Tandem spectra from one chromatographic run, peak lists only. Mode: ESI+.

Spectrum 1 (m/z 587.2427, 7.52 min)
strong (>30%): 104.108 111.056 143.026 167.144 177.108 179.073 225.194 250.251 264.911 300.075 307.183 310.044 335.112 335.167 374.298 450.788 511.217 527.204 533.838 554.385 562.866 583.928

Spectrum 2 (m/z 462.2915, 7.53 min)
strong (>30%): 107.082 121.067 181.121 186.121 208.132 209.133 226.145 236.150 248.126 312.333 317.174 335.243 343.216 350.162 351.154 368.189 375.214 378.077 400.241 402.265 403.261 451.210

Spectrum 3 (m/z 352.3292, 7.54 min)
strong (>30%): 95.050 121.093 123.121 136.928 139.116 142.161 155.111 164.106 168.898 171.094 174.947 179.969 206.113 209.009 224.198 263.103 265.147 277.144 279.891 293.219 296.171 335.294

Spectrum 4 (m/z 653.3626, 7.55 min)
strong (>30%): 149.061 156.101 165.028 234.167 298.126 307.194 323.178 325.167 331.221 348.026 365.193 376.246 377.312 395.253 430.233 460.371 515.339 550.181 576.309 598.306 618.338 649.931

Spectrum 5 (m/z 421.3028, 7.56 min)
strong (>30%): 119.091 123.087 162.129 250.143 263.132 336.187 361.172 385.276 401.182 403.278 404.284 405.290 419.268 419.277
medium (5-30%): 97.069 147.123 170.080 179.107 180.094 223.142 251.156 259.179

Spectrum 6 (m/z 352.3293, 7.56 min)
strong (>30%): 93.072 94.999 95.084 109.102 136.113 137.098 145.109 147.125 148.124 153.126 153.980 154.111 155.108 163.106 164.105 170.046 171.096 191.027 213.039 250.931 283.160 291.690

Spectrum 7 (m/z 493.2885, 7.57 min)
strong (>30%): 121.104 166.065 168.075 179.069 189.128 231.168 247.249 276.128 287.683 292.701 294.173 317.238 321.128 322.164 330.138 341.702 381.143 383.155 433.253 435.255 441.346 491.299

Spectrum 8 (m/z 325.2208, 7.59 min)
strong (>30%): 109.064 117.073 118.917 120.090 122.111 123.065 145.066 145.107 149.024 165.024 167.131 182.961 185.172 191.019 219.168 221.069 229.081 230.143 236.120 270.069 290.251 312.094

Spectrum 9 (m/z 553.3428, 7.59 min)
strong (>30%): 97.063 146.096 154.088 157.102 173.130 196.130 208.126 227.106 230.104 237.160 246.122 251.090 256.163 275.123 284.186 325.217 341.179 416.230 435.176 448.087 495.243 551.239

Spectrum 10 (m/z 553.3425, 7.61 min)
strong (>30%): 95.087 107.090 119.082 123.081 135.082 169.097 186.064 200.156 205.083 210.138 211.156 253.041 257.027 260.163 262.154 267.078 371.198 447.350 448.302 529.368 530.369 551.354

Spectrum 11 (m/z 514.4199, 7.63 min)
strong (>30%): 342.262 398.331
medium (5-30%): 104.107 116.071 116.987 153.092 179.105 195.098 228.055 230.142 236.084 237.137 327.327 343.269 351.241 399.323 399.370 402.293 403.286 472.194 481.197 511.561

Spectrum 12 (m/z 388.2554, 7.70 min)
strong (>30%): 148.113 167.107 176.109 194.118 276.120 341.180 388.251
medium (5-30%): 50.078 111.045 114.970 121.101 134.095 143.087 149.096 158.095 164.916 212.128 216.101 254.163 328.218 342.188 359.198

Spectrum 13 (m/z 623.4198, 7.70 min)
strong (>30%): 123.114 151.082 199.144 248.249 259.096 283.166 301.932 312.169 323.139 348.203 361.241 361.267 362.176 363.199 368.063 388.239 397.234 459.385 492.051 531.329 559.320 621.419

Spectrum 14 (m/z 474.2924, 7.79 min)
strong (>30%): 120.994 133.105 174.131 185.013 202.122 203.124 205.132 215.101 220.137 233.169 238.144 280.156 293.106 302.137 350.883 352.245 361.294 391.290 394.276 411.295 414.260 460.256

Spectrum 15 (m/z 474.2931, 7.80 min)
strong (>30%): 175.110 202.124 220.134 238.143 302.139 362.152 414.267
medium (5-30%): 103.057 133.121 176.121 180.076 205.134 239.144 269.086 279.951 291.198 301.213 302.219 305.226 311.040 345.124 426.258

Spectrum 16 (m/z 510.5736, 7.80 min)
strong (>30%): 99.014 104.108 149.136 157.075 173.023 179.081 182.055 183.028 192.077 200.097 209.101 220.154 251.136 271.206 273.051 329.171 371.262 396.195 485.139 487.808 491.261 508.313

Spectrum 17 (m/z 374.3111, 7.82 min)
strong (>30%): 101.062 122.105 123.081 125.061 125.096 145.095 175.097 176.071 176.896 187.008 194.168 211.112 232.095 257.225 266.903 274.108 296.126 317.203 321.231 338.080 355.289 372.206

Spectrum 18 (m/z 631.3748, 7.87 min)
strong (>30%): 107.083 109.099 121.101 131.085 147.115 149.096 167.110 171.118 175.075 181.119 186.156 201.092 209.131 211.145 237.167 239.142 271.179 293.172 315.167 370.157 379.203 553.333

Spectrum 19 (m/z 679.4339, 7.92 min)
strong (>30%): 144.087 166.073 177.121 193.121 195.142 199.091 253.130 276.913 279.163 289.218 291.150 317.188 319.183 321.192 349.201 418.226 478.190 483.852 562.332 662.519 677.426 677.468

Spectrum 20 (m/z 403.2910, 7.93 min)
strong (>30%): 123.041 125.058 139.041 148.076 159.064 164.134 177.168 178.115 182.090 196.990 203.141 289.151 290.227 291.160 294.174 295.110 306.211 311.180 337.170 343.198 344.197 401.115

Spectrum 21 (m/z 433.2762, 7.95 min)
strong (>30%): 109.974 139.109 142.016 145.097 165.092 165.163 179.073 185.118 193.088 198.053 234.054 252.143 264.095 270.148 326.921 328.217 347.191 401.393 411.238 431.263 431.345 433.281

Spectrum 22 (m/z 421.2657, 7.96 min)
strong (>30%): 153.056
medium (5-30%): 111.119 123.043 125.059 128.122 129.071 130.171 133.094 135.049 147.116 151.114 179.073 193.094 197.133 206.051 208.110 288.203 309.131 310.140 390.114 419.270 419.311

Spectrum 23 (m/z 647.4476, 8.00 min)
strong (>30%): 343.195
medium (5-30%): 113.055 132.083 162.997 172.121 249.181 297.107 322.914 327.211 344.195 345.198 347.206 361.205 362.215 384.228 423.694 471.287 526.414 587.404 620.905 645.413 645.462

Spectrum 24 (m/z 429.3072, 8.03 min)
strong (>30%): 95.059 104.061 124.085 135.122 139.109 140.963 155.110 156.064 181.070 183.103 185.075 217.079 247.166 282.240 307.166 317.142 319.201 349.237 373.262 399.235 427.245 427.295

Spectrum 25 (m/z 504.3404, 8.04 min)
strong (>30%): 110.057 165.088 179.069 186.061 197.084 218.133 218.999 236.141 254.138 315.153 335.142 343.199 353.071 353.202 366.121 392.206 444.312 447.276 489.293 501.378 502.317 502.371

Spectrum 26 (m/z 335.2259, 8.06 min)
strong (>30%): 224.126
medium (5-30%): 97.965 105.067 109.104 123.043 137.072 137.105 151.861 161.129 165.028 171.120 177.039 182.098 185.116 195.131 198.104 204.972 205.066 206.073 210.125 277.141 297.148

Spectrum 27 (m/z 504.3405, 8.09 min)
strong (>30%): 165.091 179.069 190.122 197.079 208.132 213.068 218.114 236.128 239.092 254.136 335.211 344.185 392.201 444.310 445.305 461.317 489.302 501.384 502.320
medium (5-30%): 343.197 390.186 447.264

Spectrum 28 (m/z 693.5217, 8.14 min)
strong (>30%): 335.219
medium (5-30%): 224.108 285.133 288.233 295.096 295.147 318.380 325.070 335.166 335.268 336.224 337.229 364.209 377.312 379.273 381.190 381.280 381.316 421.250 631.453 634.412 690.427

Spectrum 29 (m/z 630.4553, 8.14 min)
strong (>30%): 157.105 166.093 175.108 186.125 215.160 226.955 233.172 255.221 264.182 277.175 290.156 325.217 335.218 403.247 447.304 453.250 460.316 480.726 505.349 509.329 627.379 627.613

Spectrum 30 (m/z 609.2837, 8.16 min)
strong (>30%): 121.064 124.041 137.135 165.089 167.031 215.127 295.146 323.110 325.214 326.225 326.273 349.211 502.431 531.243 532.253 548.240 550.235 550.342 559.232 591.266 592.261 607.359

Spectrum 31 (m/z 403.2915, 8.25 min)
strong (>30%): 105.073 107.042 151.080 153.054 169.097 182.060 217.152 223.150 245.980 263.215 265.906 292.901 295.168 299.218 331.214 347.176 363.238 364.246 386.458 401.197 401.246 401.308

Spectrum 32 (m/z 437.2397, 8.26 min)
strong (>30%): 123.116 126.053 132.981 143.086 148.075 156.062 158.002 180.035 192.952 195.100 197.132 211.025 220.133 257.068 257.129 266.146 275.081 277.214 307.152 371.158 375.241 435.260

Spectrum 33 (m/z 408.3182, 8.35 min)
strong (>30%): 94.024 106.063 111.042 113.002 121.101 123.118 135.177 136.074 148.113 149.093 150.090 164.155 175.032 176.107 178.127 222.122 237.166 246.177 250.182 266.172 295.158
medium (5-30%): 164.111

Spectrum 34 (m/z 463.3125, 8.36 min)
strong (>30%): 134.999 142.021 144.094 172.147 205.077 210.121 275.137 309.168 331.232 337.166 337.210 349.271 351.182 356.261 360.866 373.273 373.342 405.267 443.337 460.290 461.334 461.346

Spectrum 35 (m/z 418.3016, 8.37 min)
strong (>30%): 121.103 123.088 137.098 167.075 175.142 191.011 208.131 215.069 260.093 293.147 303.179 304.158 305.171 306.167 331.206 333.205 356.175 365.216 375.164 390.263 393.206 416.280

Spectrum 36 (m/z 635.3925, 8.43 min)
strong (>30%): 115.072 157.130 219.169 221.156 278.182 290.142 293.177 295.196 297.099 302.177 313.203 331.224 378.305 463.223 464.269 479.258 538.588 573.382 575.361 632.402 633.324 633.427

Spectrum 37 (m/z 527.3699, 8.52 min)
strong (>30%): 179.070 207.065 225.076
medium (5-30%): 105.072 133.065 134.069 137.098 161.060 169.092 190.056 218.130 220.184 242.308 371.239 400.334 441.380 512.456 524.325 524.583 525.268 525.370 525.409

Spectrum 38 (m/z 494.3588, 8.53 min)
strong (>30%): 202.124 230.114 248.127 266.134
medium (5-30%): 75.038 95.083 123.082 147.053 151.145 159.119 174.127 175.113 178.105 181.121 204.118 221.133 231.122 263.167 268.143 329.091 372.275 491.402

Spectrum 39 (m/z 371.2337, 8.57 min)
strong (>30%): 109.099 119.087 121.107 124.121 125.866 129.067 139.011 142.081 145.100 177.092 181.057 188.152 194.057 204.050 230.086 237.113 239.097 247.090 255.129 265.216 298.061 311.188

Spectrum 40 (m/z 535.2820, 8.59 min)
strong (>30%): 136.000 145.071 149.090 204.139 242.175 251.087 259.163 260.131 263.158 265.137 323.146 349.263 349.941 370.308 421.309 423.208 455.333 475.300 507.265 508.294 519.654 529.523

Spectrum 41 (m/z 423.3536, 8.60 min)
strong (>30%): 95.085 112.997 113.097 131.092 137.065 137.140 161.132 173.099 175.147 176.084 178.115 189.085 191.041 207.132 219.042 237.137 275.160 278.206 309.123 313.206 324.245 421.239

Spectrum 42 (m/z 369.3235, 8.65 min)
strong (>30%): 105.071 115.057 117.070 119.088 122.074 128.065 129.064 131.087 133.103 143.088 144.089 145.086 145.109 146.101 147.094 149.133 183.122 185.026 193.096 309.129 351.304 365.246

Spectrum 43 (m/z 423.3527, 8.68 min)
strong (>30%): 112.999 120.083 123.110 133.101 137.130 139.073 161.091 163.068 165.123 175.071 225.176 253.203 258.900 267.170 280.718 283.325 313.202 316.310 393.233 404.234 421.240 423.351

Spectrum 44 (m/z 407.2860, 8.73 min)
strong (>30%): 95.090 107.007 109.097 123.039 123.114 141.090 144.154 153.055 165.084 181.054 214.243 222.116 223.090 276.121 280.957 295.150 322.119 343.185 352.184 365.196 405.290 407.285

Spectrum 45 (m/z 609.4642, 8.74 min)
strong (>30%): 78.950 93.073 133.109 139.118 140.116 175.113 251.179 267.990 290.133 291.275 297.208 301.145 308.151 335.257 337.280 403.169 409.230 517.387 581.411 606.496 607.413 609.455

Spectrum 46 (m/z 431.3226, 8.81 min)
strong (>30%): 106.108 125.119 134.981 157.942 158.961 173.055 179.108 193.077 206.156 226.945 248.067 291.157 294.112 312.294 343.133 361.277 373.309 375.249 393.186 401.222 413.300 428.332

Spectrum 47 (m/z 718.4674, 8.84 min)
strong (>30%): 117.093 157.107 203.098 208.095 244.161 245.118 251.776 278.096 293.103 311.166 333.205 405.383 407.220 447.300 557.265 603.321 621.396 677.436 715.436 715.496 715.540 716.425

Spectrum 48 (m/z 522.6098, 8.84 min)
strong (>30%): 137.089 141.091 149.092 154.883 171.096 177.089 179.118 191.104 193.135 207.101 221.115 226.265 241.116 277.068 281.131 286.304 288.947 337.203 409.195 464.516 468.396 479.270

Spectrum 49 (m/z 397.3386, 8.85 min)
strong (>30%): 107.083 119.088 126.064 133.100 145.104 153.089 157.097 159.119 161.068 175.079 175.147 177.099 183.060 183.114 187.078 205.094 223.126 236.965 270.180 286.314 308.045 395.236

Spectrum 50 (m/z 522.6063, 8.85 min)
strong (>30%): 95.075 111.120 133.096 151.072 161.063 172.115 183.141 197.090 225.074 225.118 237.109 268.304 273.212 311.109 380.378 383.096 391.321 464.235 503.386 506.552 519.286 520.387

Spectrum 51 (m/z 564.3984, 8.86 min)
strong (>30%): 121.108 158.962 226.956 231.113 240.205 249.194 275.176 279.139 332.181 340.319 360.325 363.138 366.197 389.303 392.233 451.231 452.263 455.235 482.366 483.385 520.575 564.392

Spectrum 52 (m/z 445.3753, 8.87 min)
strong (>30%): 95.081 107.050 119.093 123.111 125.131 163.108 165.084 182.054 218.212 221.117 267.133 279.130 335.311 340.326 343.170 353.085 355.190 381.225 385.209 389.264 443.332 443.365

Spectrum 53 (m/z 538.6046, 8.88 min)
strong (>30%): 105.075 151.040 153.129 156.066 205.128 207.194 255.055 258.141 282.313 286.312 371.171 423.238 482.363 488.784 496.293 507.296 521.589 535.351 536.331 536.587 536.607 536.672

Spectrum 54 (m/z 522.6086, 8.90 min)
strong (>30%): 108.947 111.003 142.988 147.115 161.058 173.078 175.113 179.067 212.145 215.098 225.074 247.099 249.149 264.124 265.152 276.161 318.298 393.246 503.416 519.269 520.333 520.366

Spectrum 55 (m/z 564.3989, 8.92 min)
strong (>30%): 155.108 156.065 197.079 205.114 207.057 217.100 220.928 226.952 258.134 280.107 287.207 331.224 335.173 371.258 391.214 392.244 409.216 482.384 501.262 504.366 561.854 562.194

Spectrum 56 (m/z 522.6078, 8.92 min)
strong (>30%): 147.067 152.147 181.158 188.106 192.137 211.048 226.076 226.129 251.132 261.162 264.123 269.151 270.321 274.091 319.282 322.895 324.169 329.180 391.419 457.165 519.354 520.175

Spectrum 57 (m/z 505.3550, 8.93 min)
strong (>30%): 393.227 503.339 505.348
medium (5-30%): 74.019 109.068 123.042 140.038 181.925 195.117 278.142 313.258 329.267 391.208 392.210 439.195 445.358 446.264 463.353 480.354 503.277 503.415 503.810

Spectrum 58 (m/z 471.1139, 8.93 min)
strong (>30%): 172.115
medium (5-30%): 88.056 116.054 123.112 128.145 173.116 173.136 226.947 268.021 270.010 286.031 288.029 298.989 334.976 347.138 366.330 402.306 409.258 413.270 468.286 469.362 469.387

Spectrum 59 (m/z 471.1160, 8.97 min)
strong (>30%): 116.053 172.116
medium (5-30%): 77.949 117.055 128.147 137.100 151.077 158.972 161.138 166.060 173.120 174.119 179.140 187.079 209.079 249.112 270.028 288.042 318.139 415.350 432.313 471.111

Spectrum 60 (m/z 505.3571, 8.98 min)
strong (>30%): 127.148 178.980 196.128 213.147 251.133 280.118 325.139 337.170 364.190 391.207 411.280 415.390 416.387 427.258 443.336 464.365 485.394 503.333 503.362 503.405 503.495
medium (5-30%): 195.095

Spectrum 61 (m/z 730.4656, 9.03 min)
strong (>30%): 138.130 177.126 185.075 195.148 214.923 226.954 236.084 270.155 273.090 310.310 326.914 332.156 348.185 356.246 364.167 366.194 372.962 418.283 477.346 706.779 727.577 728.542

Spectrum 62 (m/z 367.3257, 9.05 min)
strong (>30%): 111.114 119.086 121.067 137.093 141.062 151.114 153.090 182.996 184.128 201.107 203.019 217.088 250.222 251.123 253.174 307.142 318.299 324.228 335.188 351.301 352.354 365.072

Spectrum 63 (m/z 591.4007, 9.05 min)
strong (>30%): 479.258 589.433
medium (5-30%): 135.113 137.854 196.078 209.124 210.150 235.167 262.077 298.205 308.224 348.226 350.253 350.954 361.309 461.239 464.386 478.239 480.265 481.307 541.425 551.707

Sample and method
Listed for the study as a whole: Acropora, Porites
Acquired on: maXis
Material: coral or algae tissue disc
Extract: 70% methanol
Transect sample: C
Method: maXis qTOF positive mode
Setting: Flint island
Data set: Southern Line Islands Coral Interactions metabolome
